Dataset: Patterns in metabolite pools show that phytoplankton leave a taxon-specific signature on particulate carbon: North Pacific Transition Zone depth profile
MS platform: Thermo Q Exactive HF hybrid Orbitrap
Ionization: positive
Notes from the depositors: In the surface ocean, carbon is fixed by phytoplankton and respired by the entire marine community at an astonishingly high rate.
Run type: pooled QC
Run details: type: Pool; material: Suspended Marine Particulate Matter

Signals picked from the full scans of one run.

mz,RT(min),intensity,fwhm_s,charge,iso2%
165.058,8.61,1.0e6,14,1,6
72.081,8.63,4.4e5,23,-,-
63.064,8.63,3.3e5,342,-,-
160.097,8.64,3.1e6,15,1,-
180.102,8.66,2.3e6,16,1,-
166.086,8.66,1.0e6,14,1,-
110.072,8.66,3.7e5,101,-,-
126.137,8.67,5.4e5,15,1,-
141.031,8.70,4.0e5,14,-,-
143.082,8.72,7.2e6,15,1,-
125.082,8.73,3.7e5,16,-,-
130.086,8.75,2.4e5,16,-,-
129.102,8.82,3.6e5,19,1,-
75.056,8.82,2.0e5,4,-,-
156.991,8.82,1.9e5,5,-,-
198.124,8.85,1.4e6,15,1,-
154.134,8.85,2.8e5,14,1,-
213.094,8.93,1.9e5,6,-,-
605.744,8.96,1.8e5,26,-,-
125.071,8.98,6.2e5,97,-,-
155.082,8.99,2.9e7,14,1,-
109.076,8.99,4.3e5,55,1,-
113.071,8.99,2.1e5,87,-,-
178.107,8.99,2.0e5,15,-,-
156.079,8.99,1.9e5,11,-,-
125.082,9.01,3.7e5,111,-,-
138.055,9.05,2.4e5,5,-,-
231.134,9.08,3.1e5,206,-,-
121.102,9.10,2.4e5,15,-,-
222.113,9.11,2.5e5,93,-,-
116.071,9.13,1.2e7,15,1,-
123.115,9.13,4.5e6,15,1,-
122.109,9.13,9.7e5,15,-,-
327.159,9.13,4.0e5,14,1,-
158.118,9.13,2.9e5,15,-,-
127.050,9.13,2.8e5,11,-,-
366.051,9.13,1.9e5,15,-,-
70.066,9.14,9.5e5,15,1,-
77.110,9.14,2.8e5,14,-,-
143.082,9.22,1.5e6,15,1,-
114.092,9.29,4.8e5,7,1,-
139.050,9.32,8.9e5,11,1,-
213.094,9.32,2.9e5,12,-,-
190.144,9.32,2.1e5,13,-,-
130.967,9.32,1.8e5,17,-,-
62.061,9.34,1.1e7,353,-,-
233.915,9.34,2.4e6,16,-,-
235.913,9.34,2.1e6,16,1,23
152.071,9.34,1.1e6,14,1,-
198.089,9.34,3.4e5,15,-,-
103.956,9.34,2.3e5,20,-,-
144.102,9.34,2.0e5,36,-,-
146.081,9.34,1.9e5,22,-,-
353.936,9.41,1.6e6,21,-,-
139.018,9.41,5.3e5,43,-,-
355.934,9.43,7.1e5,22,-,-
235.081,9.43,1.9e5,27,-,-
180.045,9.43,1.8e5,28,-,-
114.092,9.44,4.6e5,50,-,-
445.165,9.46,8.7e5,17,1,7
273.148,9.47,1.4e6,23,1,-
234.077,9.49,2.7e6,27,-,-
423.183,9.49,1.3e6,21,1,8
257.153,9.49,2.5e5,19,-,-
250.051,9.49,2.0e5,22,-,-
339.621,9.49,2.0e5,14,2,-
88.076,9.50,4.0e5,79,-,-
129.102,9.50,3.8e5,72,-,-
292.036,9.50,2.4e5,16,-,-
134.106,9.55,2.4e5,10,-,-
161.063,9.57,1.9e5,23,-,-
166.086,9.58,1.4e6,14,1,-
132.102,9.60,5.7e7,15,1,-
97.077,9.60,3.6e5,117,-,-
133.099,9.60,2.2e5,15,-,-
160.097,9.64,5.2e5,17,1,-
214.099,9.64,5.1e5,95,-,-
246.097,9.64,4.9e5,17,1,-
190.108,9.67,3.5e5,16,-,-
178.123,9.69,3.9e5,66,1,-
213.094,9.69,3.0e5,67,-,-
224.128,9.69,2.1e5,88,-,-
212.095,9.70,6.9e7,93,1,-
182.081,9.70,6.5e5,17,1,-
194.118,9.70,6.2e5,170,-,-
215.094,9.70,2.9e5,92,-,-
148.043,9.70,1.9e5,14,-,-
136.076,9.72,1.8e5,14,-,-
63.027,9.79,4.5e5,17,-,-
155.011,9.81,3.5e5,8,-,-
136.047,9.84,1.1e6,16,-,-
137.052,9.84,5.4e5,18,-,-
135.047,9.88,1.4e8,17,1,5
162.113,9.88,5.7e6,19,1,-
193.089,9.88,4.7e5,10,1,-
179.074,9.91,8.4e5,19,-,-
182.059,9.91,2.2e5,9,-,-
99.056,9.93,3.2e5,36,-,-
160.133,9.99,3.2e5,17,1,-
129.066,10.02,1.4e7,17,1,-
146.118,10.02,9.3e6,18,1,1
209.092,10.02,5.3e5,13,1,-
100.040,10.02,2.0e5,14,-,-
84.064,10.04,4.1e5,40,-,-
88.113,10.07,5.8e6,41,1,-
246.097,10.08,1.5e6,10,1,-
132.102,10.13,3.5e6,4,1,-
148.106,10.13,1.1e6,31,1,-
155.082,10.13,4.6e5,4,-,-
138.055,10.13,4.4e5,4,-,-
165.133,10.13,2.2e5,32,1,-
236.149,10.14,4.6e6,10,1,1
104.071,10.19,5.1e5,17,-,-
134.081,10.27,3.4e6,8,1,-
145.061,10.28,3.2e6,8,1,1
130.159,10.28,2.1e5,31,-,-
195.077,10.30,1.5e6,10,1,-
272.134,10.33,1.8e5,11,-,-
159.077,10.34,2.7e5,10,-,-
149.063,10.36,2.0e5,8,1,-
329.134,10.37,4.2e5,8,1,-
259.129,10.42,1.0e6,10,1,-
90.056,10.48,7.6e5,8,-,-
289.139,10.51,3.3e5,10,1,-
176.128,10.54,4.2e6,9,1,-
84.064,10.62,3.5e5,19,-,-
329.134,10.62,2.9e5,9,1,-
192.123,10.65,2.0e5,10,-,-
471.557,10.65,1.8e5,26,-,-
660.064,10.68,3.6e5,26,-,-
366.549,10.70,3.3e5,26,-,-
116.119,10.71,5.5e5,8,-,-
247.058,10.73,4.3e5,7,-,-
175.108,10.73,2.7e5,9,-,-
551.561,10.74,2.4e5,26,-,-
416.557,10.74,2.2e5,26,-,-
444.057,10.76,1.6e6,39,-,-
556.054,10.76,9.2e5,26,-,-
393.050,10.76,8.7e5,34,-,-
442.060,10.76,5.2e5,40,-,-
252.144,10.77,4.7e6,9,1,1
283.050,10.77,5.0e5,40,-,-
389.056,10.77,3.1e5,34,-,-
552.560,10.77,2.9e5,27,-,-
338.050,10.79,2.8e6,41,-,-
340.047,10.79,2.4e6,40,-,-
446.054,10.79,1.9e6,36,-,-
336.053,10.79,1.4e6,41,-,-
342.044,10.79,9.3e5,40,-,-
116.119,10.79,9.1e5,6,1,-
497.060,10.79,8.1e5,34,-,-
311.549,10.79,4.1e5,25,-,-
365.550,10.79,3.9e5,26,-,-
337.051,10.79,3.2e5,26,-,-
553.558,10.79,3.1e5,25,-,-
87.092,10.79,2.9e5,8,-,-
341.045,10.79,2.4e5,32,-,-
115.123,10.79,2.0e5,8,-,-
713.067,10.80,2.3e7,41,1,80
711.070,10.80,1.8e7,41,-,-
717.061,10.80,9.9e6,42,1,42
709.073,10.80,9.1e6,42,-,-
553.059,10.80,3.1e6,28,-,-
721.055,10.80,1.3e6,42,-,-
448.051,10.80,1.2e6,33,-,-
499.057,10.80,1.0e6,36,-,-
285.047,10.80,8.4e5,35,-,-
391.053,10.80,8.4e5,33,-,-
501.054,10.80,8.1e5,28,1,-
418.554,10.80,6.5e5,28,-,-
445.055,10.80,6.0e5,26,-,-
339.049,10.80,5.9e5,34,-,-
713.566,10.80,3.3e5,26,-,-
723.052,10.80,3.2e5,40,-,-
421.549,10.80,3.0e5,22,-,-
495.063,10.80,2.9e5,28,1,-
310.550,10.80,2.4e5,23,-,-
610.056,10.80,2.3e5,20,-,-
443.058,10.80,2.1e5,20,-,-
878.068,10.80,2.0e5,26,-,-
821.070,10.80,1.9e5,28,-,-
394.049,10.80,1.9e5,18,-,-
550.063,10.82,1.3e6,28,-,-
181.038,10.82,6.3e5,40,-,-
186.160,10.82,5.6e5,7,1,-
557.053,10.82,3.6e5,26,1,13
712.568,10.82,2.5e5,25,-,-
344.041,10.82,2.4e5,40,-,-
60.082,10.82,2.2e5,5,-,-
104.107,10.84,3.2e7,5,1,-
420.551,10.84,4.8e5,26,-,-
367.547,10.84,2.2e5,25,-,-
552.060,10.85,3.1e6,28,-,-
554.057,10.85,2.6e6,32,-,-
551.062,10.85,2.2e6,28,-,-
177.044,10.85,2.0e6,39,-,-
179.041,10.85,1.9e6,39,-,-
873.075,10.85,1.1e6,23,-,-
607.060,10.85,1.1e6,26,-,-
608.059,10.85,7.9e5,26,-,-
419.552,10.85,6.4e5,27,-,-
447.052,10.85,5.3e5,28,-,-
417.555,10.85,4.6e5,26,-,-
549.065,10.85,4.5e5,26,-,-
450.048,10.85,4.4e5,34,-,-
603.066,10.85,4.0e5,26,-,-
503.051,10.85,3.8e5,33,-,-
312.547,10.85,3.5e5,26,-,-
658.067,10.85,3.3e5,26,-,-
130.098,10.85,3.2e5,5,-,-
714.566,10.85,2.8e5,22,-,-
554.557,10.85,2.8e5,26,1,35
662.061,10.85,2.7e5,33,-,-
313.546,10.85,2.6e5,25,-,-
472.555,10.85,2.2e5,25,-,-
711.570,10.85,2.1e5,25,-,-
712.069,10.87,3.1e6,28,-,-
707.076,10.87,2.2e6,42,1,-
716.062,10.87,1.9e6,33,-,-
555.056,10.87,1.6e6,28,-,-
710.072,10.87,1.4e6,27,-,-
874.074,10.87,1.1e6,23,-,-
875.073,10.87,9.9e5,22,1,45
605.063,10.87,9.9e5,28,-,-
872.077,10.87,9.3e5,23,-,-
606.062,10.87,8.9e5,26,-,-
871.079,10.87,6.5e5,22,-,-
604.065,10.87,6.0e5,26,-,-
287.044,10.87,5.4e5,35,-,-
609.057,10.87,5.3e5,27,-,-
870.080,10.87,4.0e5,25,-,-
395.048,10.87,3.8e5,36,-,-
364.552,10.87,3.2e5,26,-,-
73.077,10.87,2.8e5,5,-,-
656.070,10.87,2.0e5,27,-,-
819.073,10.87,1.9e5,28,-,-
117.055,10.87,1.9e5,5,-,-
128.118,10.87,1.8e5,11,-,-
101.108,10.88,6.3e5,6,1,-
392.052,10.88,2.8e5,24,-,-
71.038,10.88,2.2e5,36,-,-
172.144,10.90,2.6e5,7,-,-
85.077,10.90,2.6e5,15,-,-
144.113,10.90,2.1e5,14,-,-
73.077,10.91,4.6e5,11,-,-
179.074,10.93,8.5e6,6,1,5
117.055,10.93,6.2e5,6,1,-
212.095,10.94,3.4e7,103,1,1
198.011,10.94,6.3e5,10,1,33
120.066,10.94,2.4e5,5,-,-
245.113,10.96,8.6e6,8,1,1
347.145,10.96,3.8e6,6,1,2
125.071,10.96,3.5e5,6,-,-
80.948,10.96,3.3e5,4,-,-
156.984,10.96,1.8e5,10,-,-
176.092,10.97,9.9e5,6,1,-
64.017,10.97,3.6e5,218,-,-
292.036,10.97,3.0e5,10,-,-
131.118,10.97,2.5e5,105,-,-
80.948,11.01,3.7e5,6,-,-
90.056,11.02,2.4e6,8,1,-
87.092,11.02,3.4e5,17,-,-
132.077,11.04,2.3e7,8,1,1
93.074,11.04,2.9e6,7,1,-
157.074,11.04,2.8e6,12,1,-
234.077,11.04,2.0e6,217,1,-
156.077,11.04,1.4e6,12,1,13
111.069,11.04,8.0e5,13,1,-
110.072,11.04,6.0e5,22,-,-
125.071,11.04,3.6e5,6,-,-
133.074,11.04,2.4e5,8,-,-
99.056,11.05,3.1e5,58,-,-
95.061,11.08,2.2e6,221,-,-
429.138,11.08,2.4e5,9,1,-
169.986,11.10,6.8e5,20,-,-
381.074,11.11,2.1e5,21,-,-
159.077,11.11,1.8e5,10,-,-
148.043,11.11,1.8e5,9,-,-
126.022,11.13,3.6e6,16,1,4
193.053,11.13,1.4e6,12,-,-
148.004,11.13,6.7e5,17,-,-
258.110,11.15,9.8e6,10,1,1
90.092,11.15,5.7e5,665,1,-
273.148,11.15,5.3e5,98,-,-
129.066,11.15,2.0e5,49,-,-
167.049,11.15,1.9e5,15,-,-
84.081,11.16,7.0e5,359,-,-
130.047,11.16,1.8e5,17,-,-
194.085,11.18,1.9e5,157,-,-
280.092,11.19,5.3e5,10,1,-
336.088,11.19,2.7e5,10,-,-
132.066,11.22,2.3e5,9,-,-
218.139,11.27,4.0e5,11,1,-
84.045,11.33,1.9e5,5,-,-
275.071,11.38,1.8e5,10,-,-
84.045,11.40,3.2e5,4,-,-
111.056,11.41,3.0e5,89,-,-
118.087,11.43,6.6e6,665,1,-
171.113,11.43,1.2e6,222,-,-
112.087,11.43,1.0e6,220,-,-
101.071,11.43,7.1e5,328,-,-
125.071,11.43,4.2e5,410,-,-
109.076,11.43,2.3e5,222,-,-
209.048,11.45,3.2e6,12,1,5
303.119,11.48,1.1e6,12,1,-
445.165,11.49,2.0e5,38,-,-
147.076,11.52,4.1e6,15,1,-
130.050,11.52,2.7e6,15,1,-
84.045,11.52,4.8e5,11,-,-
169.058,11.52,2.3e5,14,-,-
171.077,11.52,2.2e5,13,-,-
102.128,11.58,1.7e6,244,1,-
126.066,11.63,5.6e5,221,1,-
377.146,11.65,2.0e6,11,-,-
372.190,11.65,1.1e6,10,-,-
588.234,11.65,4.3e5,11,1,6
133.061,11.65,2.8e5,12,-,-
282.118,11.65,2.3e5,8,1,-
435.105,11.65,1.8e5,12,-,-
416.217,11.66,2.1e5,10,-,-
365.106,11.68,2.7e5,12,1,-
103.087,11.68,1.8e5,52,-,-
376.142,11.69,2.4e5,12,-,-
333.129,11.71,5.6e6,10,1,2
90.056,11.72,1.3e6,14,1,-
259.031,11.72,1.9e5,10,-,-
104.071,11.80,1.4e6,19,1,-
86.061,11.80,2.2e5,18,-,-
97.992,11.81,3.3e5,71,-,-
106.050,11.88,2.8e5,6,-,-
88.113,11.89,2.7e6,62,1,-
118.061,11.96,7.2e5,9,1,-
99.056,11.97,2.9e5,163,-,-
353.056,11.99,1.9e6,11,1,2
148.061,11.99,8.4e5,8,1,-
348.071,11.99,4.8e5,12,1,-
375.038,11.99,4.3e5,13,1,-
564.144,11.99,2.8e5,12,1,-
397.020,11.99,2.1e5,14,-,-
76.040,12.00,9.1e5,15,-,-
126.103,12.02,1.8e5,221,-,-
97.992,12.16,3.4e5,4,-,-
175.071,12.20,2.6e5,8,-,-
285.145,12.30,1.9e5,12,2,-
62.061,12.33,1.4e7,101,1,-
214.006,12.33,2.1e5,10,-,-
84.045,12.34,7.1e5,8,1,-
192.024,12.34,6.0e5,8,1,-
403.112,12.34,1.9e5,8,1,-
148.060,12.36,6.0e6,7,1,1
184.073,12.36,2.6e6,14,-,-
130.050,12.36,1.4e6,7,1,-
102.055,12.36,2.9e5,8,-,-
250.051,12.36,2.9e5,12,-,-
206.055,12.38,2.6e5,12,-,-
259.031,12.41,1.8e5,8,-,-
338.342,12.44,3.0e5,386,-,-
312.041,12.45,8.4e5,102,-,-
588.233,12.51,1.9e5,12,-,-
377.146,12.53,9.8e5,11,-,-
372.190,12.53,3.8e5,11,-,-
134.045,12.59,6.0e5,8,-,-
178.009,12.59,2.4e5,9,-,-
175.083,12.59,2.3e5,9,-,-
97.992,12.74,3.5e5,37,-,-
296.046,12.96,4.4e5,184,-,-
104.107,13.07,2.2e5,28,-,-
189.005,13.11,2.1e5,8,-,-
88.076,13.18,3.0e5,43,-,-
173.031,13.24,2.2e5,8,-,-
80.948,13.25,2.2e5,50,-,-
180.045,13.53,4.1e5,219,-,-
84.064,13.53,3.0e5,109,-,-
353.936,13.75,1.4e6,284,-,-
355.934,13.75,5.9e5,283,-,-
132.102,13.76,3.0e5,19,-,-
88.076,13.81,3.1e5,19,-,-
132.102,13.85,3.0e5,26,-,-
87.092,13.87,4.0e5,107,-,-
71.061,13.92,2.7e5,59,-,-
86.072,13.95,2.0e5,56,-,-
62.982,14.19,2.8e5,84,-,-
202.922,14.32,3.1e5,56,-,-
60.064,14.33,2.8e5,43,-,-
137.984,14.36,2.5e5,108,-,-
369.051,14.36,2.4e5,19,1,-
97.992,14.46,4.8e5,107,-,-
203.956,14.50,2.4e5,68,-,-
139.018,14.52,1.6e6,219,-,-
128.954,14.52,1.2e6,74,-,-
164.921,14.55,3.5e5,4,-,-
88.076,14.55,3.0e5,36,-,-
142.939,14.56,4.5e5,4,-,-
262.888,14.56,2.9e5,3,-,-
132.102,14.56,2.9e5,463,-,-
233.915,14.59,1.6e6,283,-,-
235.913,14.59,1.4e6,259,-,-
147.984,14.64,3.0e5,621,-,-
460.983,14.66,5.0e5,16,-,-
95.061,14.66,4.0e5,6,-,-
